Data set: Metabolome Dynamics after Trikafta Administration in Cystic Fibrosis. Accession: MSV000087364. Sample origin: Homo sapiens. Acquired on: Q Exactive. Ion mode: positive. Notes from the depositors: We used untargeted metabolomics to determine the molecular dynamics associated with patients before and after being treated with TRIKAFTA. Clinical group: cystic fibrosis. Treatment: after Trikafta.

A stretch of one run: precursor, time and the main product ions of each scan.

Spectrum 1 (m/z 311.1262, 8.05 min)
311.1259 (999), 287.6658 (100), 188.5999 (85), 142.9387 (370), 115.5318 (65), 79.1898 (69), 65.2929 (57), 64.8118 (54), 53.3195 (61)
